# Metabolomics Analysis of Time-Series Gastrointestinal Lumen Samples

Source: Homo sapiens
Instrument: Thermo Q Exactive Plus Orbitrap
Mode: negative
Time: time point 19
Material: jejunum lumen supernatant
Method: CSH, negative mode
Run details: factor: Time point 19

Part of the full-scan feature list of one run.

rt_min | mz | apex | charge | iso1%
6.21 | 212.0958 | 2.2e5 | - | -
6.21 | 135.0342 | 2.2e5 | - | -
6.22 | 330.9990 | 1.0e5 | - | -
6.22 | 138.0181 | 5.7e4 | - | -
6.23 | 212.0514 | 2.0e5 | - | -
6.24 | 381.0079 | 1.2e5 | - | -
6.24 | 274.9707 | 5.6e4 | - | -
6.24 | 387.0250 | 1.4e5 | - | -
6.24 | 358.9448 | 1.4e5 | - | -
6.24 | 300.9114 | 1.3e5 | - | -
6.24 | 227.2006 | 1.3e5 | - | -
6.24 | 129.0905 | 6.0e4 | - | -
6.25 | 148.1116 | 1.8e5 | - | -
6.25 | 137.0257 | 1.3e5 | - | -
6.26 | 135.0343 | 2.7e5 | - | -
6.26 | 501.4296 | 1.1e5 | - | -
6.26 | 215.0812 | 8.0e4 | - | -
6.26 | 146.0232 | 5.7e4 | - | -
6.27 | 310.9011 | 1.8e5 | - | -
6.27 | 374.8933 | 1.3e5 | - | -
6.28 | 176.9480 | 2.7e5 | - | -
6.28 | 210.9304 | 3.7e5 | - | -
6.28 | 156.9419 | 1.7e5 | - | -
6.28 | 196.0237 | 1.1e5 | - | -
6.28 | 434.3373 | 6.4e4 | - | -
6.29 | 288.9078 | 2.8e5 | - | -
6.29 | 325.1832 | 2.6e5 | - | -
6.29 | 445.3525 | 1.5e5 | - | -
6.29 | 214.0648 | 1.5e5 | - | -
6.29 | 297.1522 | 8.2e4 | - | -
6.29 | 445.2202 | 4.5e5 | - | -
6.29 | 293.1748 | 3.6e5 | - | -
6.29 | 449.3110 | 2.7e5 | 1 | 23
6.29 | 234.9197 | 2.6e5 | - | -
6.29 | 492.3602 | 2.2e5 | - | -
6.29 | 419.3186 | 2.0e5 | - | -
6.29 | 882.5432 | 1.9e5 | - | -
6.29 | 507.3728 | 1.9e5 | - | -
6.29 | 393.2937 | 1.7e5 | - | -
6.29 | 370.2425 | 1.7e5 | - | -
6.29 | 394.2616 | 1.7e5 | - | -
6.29 | 220.0190 | 1.5e5 | - | -
6.29 | 332.2694 | 1.2e5 | - | -
6.29 | 334.1055 | 1.1e5 | - | -
6.30 | 286.9109 | 3.9e5 | - | -
6.30 | 439.2822 | 2.7e5 | - | -
6.30 | 116.9269 | 1.4e5 | - | -
6.30 | 776.4969 | 1.2e5 | - | -
6.30 | 292.9450 | 8.1e4 | - | -
6.30 | 156.9958 | 7.0e4 | - | -
6.30 | 179.6347 | 6.0e4 | - | -
6.30 | 292.8905 | 2.5e5 | - | -
6.30 | 393.2833 | 2.3e5 | - | -
6.30 | 262.0201 | 2.2e5 | - | -
6.30 | 118.0282 | 1.7e5 | - | -
6.30 | 175.9517 | 6.8e4 | - | -
6.30 | 265.1468 | 6.6e4 | - | -
6.30 | 235.9723 | 5.9e4 | - | -
6.31 | 298.1291 | 1.5e5 | - | -
6.31 | 447.2170 | 1.3e5 | - | -
6.31 | 287.9933 | 1.2e5 | - | -
6.31 | 268.9003 | 6.4e4 | - | -
6.32 | 212.9261 | 3.1e5 | - | -
6.32 | 211.2264 | 2.6e5 | - | -
6.32 | 232.9781 | 2.0e5 | - | -
6.32 | 137.0258 | 1.5e5 | - | -
6.32 | 115.9191 | 1.2e5 | - | -
6.32 | 213.0233 | 9.8e4 | - | -
6.32 | 264.0158 | 6.6e4 | - | -
6.33 | 212.0480 | 2.6e5 | - | -
6.33 | 508.3480 | 1.5e5 | - | -
6.33 | 297.9966 | 1.5e5 | - | -
6.33 | 344.1344 | 1.5e5 | - | -
6.33 | 446.2219 | 1.3e5 | - | -
6.33 | 868.5280 | 1.2e5 | - | -
6.33 | 214.1266 | 5.7e4 | - | -
6.34 | 311.1677 | 2.9e5 | - | -
6.34 | 409.2436 | 1.4e5 | - | -
6.34 | 316.1031 | 1.3e5 | - | -
6.34 | 214.0643 | 1.2e5 | - | -
6.34 | 256.0819 | 5.9e4 | - | -
6.34 | 434.3377 | 5.8e4 | - | -
6.34 | 116.0238 | 5.7e4 | - | -
6.35 | 299.9935 | 5.8e4 | - | -
6.36 | 642.5317 | 2.0e5 | - | -
6.36 | 211.9284 | 6.3e4 | - | -
6.36 | 146.0232 | 6.0e4 | - | -
6.36 | 628.5471 | 2.0e5 | 1 | 27
6.36 | 264.2891 | 9.8e4 | - | -
6.37 | 240.9445 | 9.9e4 | - | -
6.37 | 604.5020 | 5.8e4 | - | -
6.37 | 545.5375 | 2.7e5 | - | -
6.37 | 233.9231 | 1.8e5 | - | -
6.37 | 600.5113 | 1.0e5 | - | -
6.38 | 156.9795 | 1.0e5 | - | -
6.39 | 619.4602 | 5.8e4 | - | -
6.39 | 212.0480 | 1.8e5 | - | -
6.39 | 126.0909 | 9.5e4 | - | -
6.41 | 215.0808 | 9.7e4 | - | -
6.41 | 155.9454 | 1.9e5 | - | -
